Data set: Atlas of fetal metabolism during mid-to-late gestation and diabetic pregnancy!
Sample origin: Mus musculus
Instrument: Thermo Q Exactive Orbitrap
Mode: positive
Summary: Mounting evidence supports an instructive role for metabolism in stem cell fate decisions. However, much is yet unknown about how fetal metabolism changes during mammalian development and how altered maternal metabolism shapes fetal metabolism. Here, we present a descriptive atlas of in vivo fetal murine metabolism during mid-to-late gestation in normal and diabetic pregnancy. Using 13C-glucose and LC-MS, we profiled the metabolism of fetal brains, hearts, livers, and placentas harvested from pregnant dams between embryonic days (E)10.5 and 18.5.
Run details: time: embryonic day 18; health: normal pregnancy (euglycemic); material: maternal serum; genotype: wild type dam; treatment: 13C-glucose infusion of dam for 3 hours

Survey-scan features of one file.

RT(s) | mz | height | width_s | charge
339 | 304.149 | 4.8e4 | 18 | -
339 | 212.116 | 4.3e4 | 21 | -
339 | 500.295 | 3.8e4 | 24 | -
339 | 180.032 | 3.5e4 | 85 | -
339 | 147.047 | 3.5e4 | 18 | -
339 | 188.091 | 3.4e4 | 27 | -
339 | 116.143 | 3.3e4 | 18 | -
339 | 235.092 | 3.3e4 | 24 | -
339 | 177.086 | 3.1e4 | 18 | -
339 | 656.146 | 3.0e4 | 40 | -
339 | 145.097 | 2.9e4 | 21 | -
339 | 192.122 | 2.6e4 | 22 | -
339 | 167.091 | 2.4e4 | 30 | -
339 | 104.067 | 2.3e4 | 18 | -
339 | 72.073 | 2.0e4 | 37 | -
342 | 240.108 | 1.3e5 | 25 | -
342 | 194.102 | 1.3e5 | 24 | -
342 | 116.036 | 7.5e4 | 9 | -
342 | 245.015 | 5.8e4 | 37 | -
342 | 170.067 | 3.9e4 | 27 | -
342 | 404.984 | 2.4e4 | 25 | -
342 | 334.185 | 2.0e4 | 19 | -
345 | 70.066 | 3.2e5 | 9 | -
345 | 138.055 | 1.9e5 | 19 | -
345 | 399.357 | 1.6e5 | 24 | -
345 | 482.153 | 1.5e5 | 31 | 1
345 | 267.058 | 1.4e5 | 22 | -
345 | 397.341 | 1.4e5 | 13 | -
345 | 245.149 | 6.4e4 | 19 | -
345 | 290.134 | 4.2e4 | 9 | -
345 | 270.073 | 3.9e4 | 12 | -
345 | 166.072 | 3.4e4 | 25 | -
345 | 225.115 | 3.2e4 | 34 | -
345 | 204.142 | 1.7e4 | 19 | -
348 | 116.079 | 1.7e5 | 19 | -
348 | 116.061 | 1.1e5 | 38 | -
348 | 173.092 | 8.3e4 | 44 | -
348 | 337.159 | 7.1e4 | 22 | -
348 | 170.151 | 3.8e4 | 31 | -
348 | 244.078 | 3.3e4 | 51 | -
352 | 116.065 | 3.1e5 | 28 | -
352 | 116.063 | 1.4e5 | 32 | -
352 | 250.139 | 1.1e5 | 19 | -
352 | 117.087 | 1.0e5 | 25 | -
352 | 286.175 | 8.6e4 | 38 | -
352 | 171.089 | 6.3e4 | 25 | -
352 | 170.116 | 5.2e4 | 22 | -
352 | 381.179 | 4.6e4 | 25 | -
352 | 113.108 | 4.0e4 | 19 | -
352 | 90.092 | 3.1e4 | 48 | -
352 | 277.088 | 2.5e4 | 22 | -
352 | 170.032 | 2.5e4 | 28 | -
352 | 262.138 | 2.4e4 | 19 | -
352 | 113.035 | 2.2e4 | 19 | -
352 | 141.065 | 1.6e4 | 19 | -
355 | 116.102 | 3.9e5 | 19 | -
355 | 160.096 | 2.7e5 | 40 | -
355 | 731.237 | 1.6e5 | 22 | 1
355 | 116.064 | 1.6e5 | 32 | -
355 | 116.077 | 1.3e5 | 28 | -
355 | 970.031 | 6.9e4 | 51 | -
355 | 227.138 | 6.2e4 | 22 | -
355 | 382.125 | 4.6e4 | 25 | -
355 | 969.363 | 4.6e4 | 12 | -
355 | 160.034 | 3.8e4 | 19 | -
355 | 190.049 | 2.9e4 | 15 | -
355 | 170.034 | 2.3e4 | 25 | -
355 | 276.126 | 1.3e4 | 15 | -
358 | 970.142 | 1.9e5 | 44 | 1
358 | 354.201 | 1.1e5 | 32 | 1
358 | 211.105 | 1.0e5 | 22 | -
358 | 230.132 | 5.6e4 | 28 | -
358 | 157.097 | 4.3e4 | 44 | -
358 | 871.826 | 4.2e4 | 41 | -
358 | 498.279 | 4.0e4 | 22 | -
358 | 236.149 | 3.3e4 | 25 | -
358 | 227.078 | 3.1e4 | 25 | -
358 | 187.144 | 2.9e4 | 22 | -
358 | 154.026 | 2.7e4 | 19 | -
358 | 288.154 | 2.4e4 | 12 | -
358 | 207.124 | 2.4e4 | 64 | -
358 | 246.094 | 2.3e4 | 19 | -
358 | 291.104 | 1.9e4 | 15 | -
358 | 272.133 | 1.6e4 | 15 | -
361 | 970.254 | 2.6e5 | 45 | 1
361 | 229.154 | 2.6e5 | 28 | 1
361 | 138.052 | 2.5e5 | 22 | -
361 | 311.020 | 1.2e5 | 48 | -
361 | 182.014 | 8.0e4 | 32 | -
361 | 306.024 | 8.0e4 | 53 | -
361 | 309.146 | 5.4e4 | 31 | -
361 | 174.148 | 4.2e4 | 31 | -
361 | 273.107 | 3.1e4 | 22 | -
361 | 214.118 | 2.8e4 | 22 | -
361 | 874.228 | 2.7e4 | 42 | -
361 | 434.333 | 2.3e4 | 35 | -
361 | 111.055 | 2.1e4 | 38 | -
361 | 115.064 | 2.1e4 | 16 | -
361 | 123.055 | 2.1e4 | 25 | -
361 | 107.070 | 2.0e4 | 19 | -
